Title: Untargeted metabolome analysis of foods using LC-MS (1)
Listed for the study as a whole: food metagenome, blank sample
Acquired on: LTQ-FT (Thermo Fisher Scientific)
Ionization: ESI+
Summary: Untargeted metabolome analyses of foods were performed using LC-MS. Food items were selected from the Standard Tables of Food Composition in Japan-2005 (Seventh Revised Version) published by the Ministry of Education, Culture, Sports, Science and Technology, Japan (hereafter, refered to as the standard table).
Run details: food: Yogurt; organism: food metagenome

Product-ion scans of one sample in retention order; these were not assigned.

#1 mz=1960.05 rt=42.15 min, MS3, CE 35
top (> 50 %): 1934.749
mid (5–20 %): 1861.614, 1900.216, 1944.737, 1949.961, 1955.056, 1958.313
low (≤ 5 %): 1875.492, 1877.888, 1887.618, 1894.280, 1895.400, 1947.372, 1950.810

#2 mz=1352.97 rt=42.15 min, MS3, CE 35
top (> 50 %): 883.491, 884.613, 1288.285
high (20–50 %): 495.364, 623.339, 755.350, 1091.775, 1127.489, 1204.773, 1266.274, 1288.891
mid (5–20 %): 503.130, 536.435, 738.766, 762.124, 808.284, 843.562, 865.949, 878.416, 968.951, 972.977, 980.595, 996.462, 997.347, 1110.333, 1126.469, 1143.219, 1162.735, 1181.156, 1240.045, 1253.297, 1262.728, 1280.106, 1289.536, 1318.649, 1334.752

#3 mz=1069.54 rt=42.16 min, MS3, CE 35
top (> 50 %): 883.483
high (20–50 %): 623.378, 755.328
mid (5–20 %): 424.108, 495.303, 542.284, 613.325, 656.372, 684.376, 727.241, 737.532, 809.591, 882.854
low (≤ 5 %): 315.059, 358.216, 426.404, 467.152, 549.698, 559.503, 980.563

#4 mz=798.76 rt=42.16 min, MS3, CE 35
top (> 50 %): 668.493, 784.708, 789.675
high (20–50 %): 660.016, 734.686, 749.088, 757.537, 760.660
mid (5–20 %): 370.406, 560.868, 583.965, 642.387, 649.471, 669.137, 684.939, 690.365, 694.130, 696.069, 699.205, 708.766, 709.659, 713.918, 715.445, 724.139, 727.605, 733.054, 735.604, 740.437, 750.089, 754.556, 761.299, 763.304, 767.496, 775.860, 781.040, 790.645

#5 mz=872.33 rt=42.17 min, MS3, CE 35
top (> 50 %): 742.033, 822.541, 858.095, 863.324
high (20–50 %): 628.402, 649.844, 723.052, 733.128, 742.641, 758.563, 772.518, 798.515, 806.989, 814.273, 823.149, 833.971, 834.632, 854.661, 855.787
mid (5–20 %): 281.424, 642.557, 683.393, 693.151, 716.008, 725.013, 743.535, 749.401, 757.684, 769.554, 774.187, 777.230, 784.177, 787.630, 801.373, 816.383, 840.430

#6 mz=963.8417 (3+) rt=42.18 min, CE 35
top (> 50 %): 911.320, 1069.520, 1288.408, 1352.460
high (20–50 %): 809.448, 902.692, 1041.307, 1070.508, 1182.609, 1981.740
mid (5–20 %): 781.023, 810.474, 843.432, 846.049, 854.554, 855.269, 883.416, 893.750, 897.411, 900.135, 901.937, 1032.494, 1091.594, 1110.651, 1171.032, 1171.639, 1183.607, 1204.632, 1244.264, 1252.586, 1253.207, 1280.157, 1329.680, 1938.338, 1971.839
low (≤ 5 %): 549.411

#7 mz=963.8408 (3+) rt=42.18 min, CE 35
top (> 50 %): 911.283, 1069.523, 1288.474, 1352.878, 1986.253
high (20–50 %): 809.418, 902.601, 1041.659, 1070.631, 1171.349, 1252.995, 1352.081, 1983.511, 1990.054
mid (5–20 %): 810.489, 846.207, 854.759, 883.534, 903.542, 1032.459, 1033.217, 1041.040, 1162.928, 1172.168, 1182.643, 1183.703, 1279.955, 1289.245, 1329.722, 1955.080, 1956.794, 1962.351, 1969.354, 1994.368, 1998.938, 1999.907

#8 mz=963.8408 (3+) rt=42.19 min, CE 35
top (> 50 %): 911.186, 1069.582, 1288.185, 1352.199
high (20–50 %): 809.542, 833.713, 902.383, 1041.088, 1171.123, 1182.688, 1252.719, 1966.249
mid (5–20 %): 708.462, 711.396, 780.930, 837.393, 843.583, 846.047, 854.570, 883.606, 897.105, 1032.642, 1033.694, 1091.593, 1204.595, 1244.236, 1279.842, 1329.554, 1860.320, 1876.658, 1955.503, 1968.580, 1985.823, 1986.555, 1987.453, 1994.594

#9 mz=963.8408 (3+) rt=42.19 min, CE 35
top (> 50 %): 911.290, 1069.531, 1288.499, 1352.987
high (20–50 %): 809.403, 854.762, 902.707, 1041.086, 1041.703, 1070.555, 1171.737, 1182.609, 1253.119, 1289.414, 1352.172
mid (5–20 %): 549.344, 781.219, 810.478, 846.116, 855.509, 903.600, 912.041, 1032.507, 1071.553, 1091.414, 1171.136, 1183.690, 1204.617, 1280.354, 1329.654, 1330.842, 1353.923, 1932.707, 1971.067, 1976.996, 1996.292

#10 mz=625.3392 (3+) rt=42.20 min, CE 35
top (> 50 %): 581.883, 798.733, 872.277
high (20–50 %): 532.835
mid (5–20 %): 572.517, 594.128, 699.268, 763.224
low (≤ 5 %): 279.196, 688.511, 799.818, 873.275

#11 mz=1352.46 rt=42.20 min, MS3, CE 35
top (> 50 %): 883.542, 1288.220
high (20–50 %): 608.678, 975.517, 996.622, 1204.802, 1235.326, 1238.081, 1274.415, 1316.580, 1334.684
mid (5–20 %): 620.297, 663.495, 690.515, 786.019, 850.715, 907.443, 978.249, 978.908, 1001.496, 1134.525, 1200.469, 1209.202, 1231.401, 1252.626, 1270.327, 1275.494, 1323.874
low (≤ 5 %): 509.259, 582.911, 1289.101

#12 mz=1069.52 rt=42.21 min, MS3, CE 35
top (> 50 %): 755.255, 883.463
high (20–50 %): 623.324
mid (5–20 %): 467.244, 495.407, 613.187, 684.373, 727.400, 809.484
low (≤ 5 %): 424.103, 505.282, 521.456, 542.218, 548.293, 604.650, 786.499
